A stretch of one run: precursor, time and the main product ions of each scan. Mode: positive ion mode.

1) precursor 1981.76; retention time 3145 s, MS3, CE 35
# Product m/z	Relative
1876.13	4
1883.25	4
1901.46	4
1903.50	5
1909.01	11
1918.12	25
1924.89	5
1926.12	3
1932.75	100
1937.38	2
1938.40	3
1943.80	7
1945.22	32
1953.82	3
1956.67	11
1957.35	2
1961.17	4
1963.85	4
1966.97	5
1967.89	3
1969.89	14
1971.45	7
1973.84	2
1975.67	14
1976.67	3
1977.70	9
1979.05	4

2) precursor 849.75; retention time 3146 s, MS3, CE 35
# Product m/z	Relative
383.64	10
512.29	37
625.90	44
647.32	70
668.57	13
686.38	52
737.06	100
749.59	81
774.13	52
783.72	20

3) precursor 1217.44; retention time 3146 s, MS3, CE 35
# Product m/z	Relative
342.77	21
458.44	17
556.33	31
575.33	37
670.44	32
711.44	38
719.35	16
833.37	15
872.44	23
884.24	17
921.12	19
922.00	46
940.57	43
944.63	31
976.64	29
1020.64	38
1034.30	100
1062.45	28
1070.64	32
1074.45	49
1096.51	32
1117.78	19
1127.36	36
1146.26	20
1154.01	15
1160.65	28
1202.77	37
1203.84	80

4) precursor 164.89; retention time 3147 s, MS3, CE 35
# Product m/z	Relative
100.82	3
128.97	23
145.81	5
146.91	100

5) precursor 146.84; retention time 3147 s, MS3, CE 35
# Product m/z	Relative
68.88	70
85.10	11
110.95	7
114.92	13
128.70	100

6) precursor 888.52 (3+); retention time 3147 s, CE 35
# Product m/z	Relative
742.68	8
785.47	10
811.90	11
849.58	90
941.31	9
961.54	13
1112.18	36
1151.64	12
1217.31	58
1832.88	9
1894.14	8
1898.04	8
1918.28	19
1927.68	38
1944.37	59
1952.60	10
1961.63	19
1966.45	47
1968.07	11
1970.46	23
1971.53	12
1977.90	25
1981.67	100
1983.23	52
1983.97	9
1989.67	22
1996.40	88
1999.07	20

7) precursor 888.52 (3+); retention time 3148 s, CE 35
# Product m/z	Relative
547.87	9
756.88	15
783.49	12
785.60	9
811.93	15
849.70	100
941.12	7
962.08	25
1112.45	51
1151.77	12
1203.66	8
1217.13	24
1217.87	57
1399.72	11
1940.87	9
1943.52	21
1949.62	13
1958.22	13
1972.47	18
1973.39	10
1977.48	11
1982.40	32
1985.03	35
1987.65	14
1988.91	10
1993.21	12
1995.20	11
1999.77	19

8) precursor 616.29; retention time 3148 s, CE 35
# Product m/z	Relative
258.12	2
422.52	2
439.13	3
518.42	100
534.55	4
536.32	31
549.86	2
555.22	4
583.20	4
583.85	2
598.32	57

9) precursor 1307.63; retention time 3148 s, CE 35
# Product m/z	Relative
385.50	15
386.79	11
420.24	32
446.07	9
598.06	12
895.11	12
1038.89	12
1141.85	14
1281.17	100

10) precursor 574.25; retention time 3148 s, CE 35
# Product m/z	Relative
335.62	3
359.24	8
402.28	3
433.31	55
456.03	2
458.18	4
474.31	6
476.29	100
492.27	2
513.10	99
538.33	3
556.16	81
562.02	2

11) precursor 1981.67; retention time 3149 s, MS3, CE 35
# Product m/z	Relative
1800.18	10
1861.18	7
1874.53	32
1882.42	9
1896.13	13
1906.40	6
1924.30	14
1928.17	100
1933.47	9
1936.57	8
1942.69	16
1943.39	6
1945.38	67
1948.11	19
1949.73	38
1950.72	12
1953.99	15
1958.09	51
1959.54	9
1960.26	6
1965.07	19
1967.32	12
1971.94	10
1972.78	10
1973.96	45
1975.94	24
1976.82	8
1977.73	10

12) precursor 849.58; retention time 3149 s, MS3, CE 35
# Product m/z	Relative
421.31	5
512.54	25
517.95	45
537.94	8
574.12	75
597.33	15
615.91	8
658.92	19
668.55	32
700.32	100
730.24	5
756.99	35
771.43	94
783.36	8
802.75	97
811.82	20
813.28	21
823.16	21
824.47	25

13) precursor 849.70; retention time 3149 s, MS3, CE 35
# Product m/z	Relative
461.26	70
484.53	8
557.87	39
597.67	28
625.18	62
647.11	57
670.60	80
672.48	12
711.65	52
730.46	10
737.04	42
756.86	100
774.27	77
783.60	33
801.28	46
822.31	27

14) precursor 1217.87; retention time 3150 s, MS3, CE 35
# Product m/z	Relative
484.25	21
654.27	19
670.54	36
820.45	22
919.16	30
921.92	21
928.69	24
965.17	39
990.63	18
998.15	41
1021.16	21
1034.42	49
1035.86	43
1038.56	23
1041.64	41
1045.15	29
1071.84	37
1104.00	33
1112.62	14
1119.26	69
1160.76	23
1161.64	19
1186.90	25
1194.19	62
1194.86	62
1196.38	19
1202.80	61
1203.68	100

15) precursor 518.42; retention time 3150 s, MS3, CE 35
# Product m/z	Relative
183.82	32
500.40	100

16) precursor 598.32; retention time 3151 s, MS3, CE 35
# Product m/z	Relative
155.28	2
253.30	4
314.60	2
338.91	2
434.51	9
500.35	55
501.10	5
516.38	3
518.38	100
539.33	13
580.34	9
589.37	8

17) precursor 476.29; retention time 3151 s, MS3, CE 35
# Product m/z	Relative
198.14	3
243.49	5
261.41	3
317.46	7
335.26	74
415.07	38
433.12	10
458.32	100

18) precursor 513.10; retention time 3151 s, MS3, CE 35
# Product m/z	Relative
154.96	3
177.06	2
277.23	10
358.46	3
359.11	100
413.06	6
431.32	8
484.23	2

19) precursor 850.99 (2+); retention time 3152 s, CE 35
# Product m/z	Relative
324.27	5
437.46	3
441.35	5
518.04	2
550.23	14
607.40	3
631.00	5
632.97	14
722.12	4
731.13	4
735.88	37
736.90	3
742.40	9
792.41	100
793.55	4
803.34	10
828.08	3
838.63	3
898.64	17
921.70	3
959.62	11
1006.60	3
1046.29	3
1094.72	5
1151.42	2
1152.06	13
1260.68	47
1470.85	43

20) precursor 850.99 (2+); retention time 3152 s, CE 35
# Product m/z	Relative
324.09	3
437.22	3
441.37	9
550.28	13
574.29	2
607.25	6
632.97	14
633.57	3
672.53	2
722.01	3
731.03	9
735.98	32
742.44	10
778.66	7
792.54	100
793.69	2
803.24	15
804.27	2
898.65	17
959.57	11
1016.61	5
1094.61	5
1151.78	14
1152.94	3
1260.71	52
1261.77	7
1470.84	31
1471.90	16

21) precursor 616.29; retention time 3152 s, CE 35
# Product m/z	Relative
184.02	3
500.43	4
516.54	2
518.38	100
534.44	2
536.35	32
584.37	3
598.38	53

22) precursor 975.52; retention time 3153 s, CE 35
# Product m/z	Relative
455.85	4
457.07	5
510.60	9
539.36	7
588.03	5
631.49	6
651.22	13
684.61	6
702.77	11
796.69	4
847.05	15
871.82	12
883.18	8
885.60	6
904.93	7
915.56	7
921.57	5
931.62	38
933.39	20
935.63	19
938.20	100
942.24	50
950.12	64
952.63	5
956.63	40
958.12	26
958.93	7
963.67	57

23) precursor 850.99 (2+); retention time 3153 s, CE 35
# Product m/z	Relative
437.17	5
441.32	7
550.15	8
607.37	3
632.90	8
633.53	8
722.12	5
731.20	10
736.12	31
742.42	7
743.33	3
778.82	4
792.65	100
793.55	3
794.33	2
803.33	10
898.59	9
899.68	5
959.62	14
960.72	5
1094.81	4
1095.75	3
1151.80	10
1152.81	6
1260.74	28
1261.73	19
1470.77	22
1471.86	25

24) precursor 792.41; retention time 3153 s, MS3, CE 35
# Product m/z	Relative
532.53	6
549.86	24
550.52	3
574.45	11
673.02	42
679.30	47
721.84	100
735.89	20
744.97	21
753.32	3
781.32	17
784.43	10

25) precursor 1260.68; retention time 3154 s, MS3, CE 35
# Product m/z	Relative
959.38	4
1016.27	10
1020.82	8
1097.81	5
1232.84	100
1242.76	3
1254.87	4

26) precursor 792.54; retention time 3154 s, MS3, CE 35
# Product m/z	Relative
436.78	8
512.33	6
550.50	7
574.62	6
589.49	8
607.30	3
625.53	3
631.18	29
668.23	3
679.62	8
721.99	39
736.13	100
736.96	5

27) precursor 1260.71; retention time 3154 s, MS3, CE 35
# Product m/z	Relative
550.13	2
959.59	4
992.68	3
1020.78	5
1113.82	3
1232.82	100

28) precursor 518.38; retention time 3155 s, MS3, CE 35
# Product m/z	Relative
184.00	15
225.38	5
500.46	100

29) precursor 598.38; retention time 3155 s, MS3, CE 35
# Product m/z	Relative
240.05	9
394.35	4
434.41	10
484.32	10
500.61	87
516.20	30
518.57	100
534.66	7
539.47	31
580.38	14

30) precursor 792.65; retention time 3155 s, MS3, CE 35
# Product m/z	Relative
324.18	3
437.24	5
512.16	2
517.87	6
550.21	11
557.62	4
560.44	5
568.32	2
574.64	5
607.52	4
625.67	6
630.97	2
672.32	3
679.59	12
722.25	14
735.97	100
736.72	3
737.33	2
778.45	5
781.61	14

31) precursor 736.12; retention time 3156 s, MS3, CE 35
# Product m/z	Relative
367.53	5
409.31	11
437.37	37
506.76	7
512.23	18
516.87	6
517.84	4
521.81	30
532.46	10
549.29	16
550.29	30
551.22	28
602.15	30
607.05	18
616.82	55
630.91	95
632.01	11
640.68	30
668.54	10
679.61	44
721.69	100
722.50	22
723.34	10
727.25	8

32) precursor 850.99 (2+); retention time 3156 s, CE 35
# Product m/z	Relative
437.12	4
441.34	7
550.25	6
607.39	3
632.91	13
633.57	3
721.99	6
731.04	5
735.92	32
742.42	8
781.52	3
792.50	100
803.23	8
898.61	12
899.44	2
959.60	13
1094.64	3
1151.84	17
1152.80	4
1260.72	37
1261.71	7
1264.92	3
1470.85	35
1471.78	7

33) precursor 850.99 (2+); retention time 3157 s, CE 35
# Product m/z	Relative
324.19	3
437.11	2
441.34	12
550.20	7
574.37	2
607.20	4
633.00	20
721.95	4
731.06	11
735.94	42
742.39	9
778.59	3
792.37	100
793.16	3
795.58	2
803.25	11
830.17	3
898.71	12
927.91	2
959.58	17
977.58	2
1016.61	4
1034.61	5
1094.90	7
1151.90	20
1260.78	68
1264.88	3
1470.93	53

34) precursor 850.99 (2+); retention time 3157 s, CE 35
# Product m/z	Relative
324.22	4
437.16	4
441.43	8
550.19	6
607.25	4
632.93	14
633.60	5
721.80	3
731.29	10
736.12	36
742.51	8
778.73	5
792.66	100
803.32	14
804.22	4
898.62	10
899.76	4
959.57	11
960.69	5
1094.72	4
1095.84	2
1151.79	12
1152.78	4
1260.74	34
1261.74	17
1470.87	25
1471.84	21
1472.74	2

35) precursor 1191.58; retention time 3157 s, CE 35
# Product m/z	Relative
383.92	11
669.61	9
829.75	39
869.47	29
934.94	23
956.28	60
957.56	8
998.30	100
1000.59	53
1059.22	43
1124.34	49
1126.06	9
1132.30	24
1158.80	37
1173.12	63

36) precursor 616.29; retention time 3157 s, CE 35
# Product m/z	Relative
184.02	5
437.55	2
500.49	6
516.46	2
518.38	100
534.43	3
536.29	23
598.33	54

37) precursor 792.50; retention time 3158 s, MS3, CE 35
# Product m/z	Relative
292.22	6
409.33	4
437.09	29
532.12	4
550.19	39
560.41	10
563.41	2
574.35	4
607.45	13
616.06	9
617.00	6
625.50	6
630.73	11
643.42	3
665.22	3
668.62	16
679.06	3
679.69	5
721.98	9
735.91	100
757.72	5
775.60	3
781.35	34

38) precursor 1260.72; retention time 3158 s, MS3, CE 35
# Product m/z	Relative
393.24	2
506.26	3
711.57	5
759.57	3
779.35	5
931.70	5
959.58	8
977.75	5
1020.73	14
1081.29	4
1216.80	6
1232.77	100

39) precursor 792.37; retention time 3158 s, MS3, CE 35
# Product m/z	Relative
246.29	2
437.29	7
470.94	4
512.69	4
517.80	3
522.00	8
550.48	15
574.48	10
575.59	5
597.17	5
607.18	2
616.79	5
617.42	4
631.14	7
658.29	6
667.45	4
679.38	12
721.85	20
735.92	100
753.48	3
780.13	4
781.57	14

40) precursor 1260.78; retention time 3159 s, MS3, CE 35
# Product m/z	Relative
654.61	2
941.68	3
959.88	6
977.69	3
992.72	3
1020.82	3
1112.57	3
1216.78	3
1232.62	100
1233.24	6
1242.83	2

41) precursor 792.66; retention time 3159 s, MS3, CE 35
# Product m/z	Relative
224.53	3
323.94	3
408.77	2
437.02	5
512.26	4
522.23	3
550.12	12
597.63	4
607.26	11
630.66	9
640.60	5
668.77	5
672.61	6
679.40	5
704.41	2
721.84	23
722.44	8
735.86	100
736.58	17
778.67	6
781.58	35

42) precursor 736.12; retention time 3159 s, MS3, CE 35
# Product m/z	Relative
409.32	3
437.22	31
484.41	27
503.97	19
504.66	7
512.25	25
520.65	4
522.31	3
550.34	45
589.37	3
607.13	28
608.39	17
615.83	19
616.65	17
617.38	4
630.96	4
640.56	19
650.19	3
668.41	11
669.42	8
679.50	82
680.18	4
700.32	3
722.10	100
722.90	5

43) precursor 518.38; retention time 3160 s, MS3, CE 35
# Product m/z	Relative
184.10	31
335.48	12
500.36	100

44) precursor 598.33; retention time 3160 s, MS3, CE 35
# Product m/z	Relative
184.04	11
394.06	15
434.49	26
467.92	17
480.39	14
500.30	69
518.42	100
534.50	10
568.83	71
580.42	5

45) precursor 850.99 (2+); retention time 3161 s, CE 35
# Product m/z	Relative
437.17	7
441.40	13
550.34	9
574.29	4
607.25	5
632.93	17
672.59	6
679.54	4
685.56	3
721.94	6
731.02	5
735.89	41
742.53	10
792.40	100
794.61	3
803.48	18
898.67	23
921.63	3
959.66	17
977.59	2
1034.73	6
1094.62	9
1151.69	16
1260.73	60
1265.14	3
1443.07	4
1470.39	8
1471.03	51

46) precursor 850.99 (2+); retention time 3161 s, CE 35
# Product m/z	Relative
437.15	7
441.41	9
550.26	9
574.44	2
607.22	4
632.92	14
633.57	5
721.86	4
731.01	7
731.62	2
735.95	44
742.61	9
778.37	3
792.45	100
803.33	10
898.65	13
899.70	3
959.56	12
960.64	2
1034.59	5
1151.81	11
1152.86	2
1260.71	44
1261.70	12
1470.84	31
1471.87	8

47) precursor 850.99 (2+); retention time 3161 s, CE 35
# Product m/z	Relative
324.28	3
441.29	8
550.23	8
551.27	4
607.36	3
633.23	15
679.64	3
730.94	3
731.67	8
736.23	28
742.39	6
743.47	4
792.72	100
793.47	9
803.30	12
898.66	10
899.83	5
959.59	9
960.65	5
1094.79	4
1151.70	9
1152.73	8
1260.73	30
1261.77	25
1263.05	3
1470.87	18
1471.90	24
1472.83	3

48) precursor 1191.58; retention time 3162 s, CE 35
# Product m/z	Relative
373.19	14
431.93	21
659.04	27
852.31	100

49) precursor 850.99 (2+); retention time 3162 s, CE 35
# Product m/z	Relative
442.36	4
550.21	7
551.28	3
607.99	4
633.62	17
680.16	3
732.01	4
736.62	38
742.35	3
743.36	5
793.15	100
794.00	7
794.97	4
803.39	5
804.20	5
899.66	9
900.67	4
959.61	4
960.65	11
1096.75	4
1152.83	7
1153.82	6
1260.73	5
1261.85	29
1262.79	20
1470.91	3
1471.87	22
1472.98	20

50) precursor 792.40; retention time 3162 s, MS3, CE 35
# Product m/z	Relative
324.18	4
437.20	13
455.05	4
512.46	8
518.14	8
532.36	2
550.38	14
560.44	8
568.28	3
574.41	9
607.11	4
615.82	3
617.83	7
625.42	3
641.90	7
668.68	5
672.34	3
679.44	23
711.59	7
721.86	21
722.48	5
735.96	100
781.56	10

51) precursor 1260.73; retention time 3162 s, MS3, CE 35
# Product m/z	Relative
959.30	4
992.89	4
1216.48	5
1232.69	100

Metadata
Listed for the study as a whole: food metagenome, blank sample
MS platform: LTQ-FT (Thermo Fisher Scientific)
Run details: organism: food metagenome; food: Pork hum
Title: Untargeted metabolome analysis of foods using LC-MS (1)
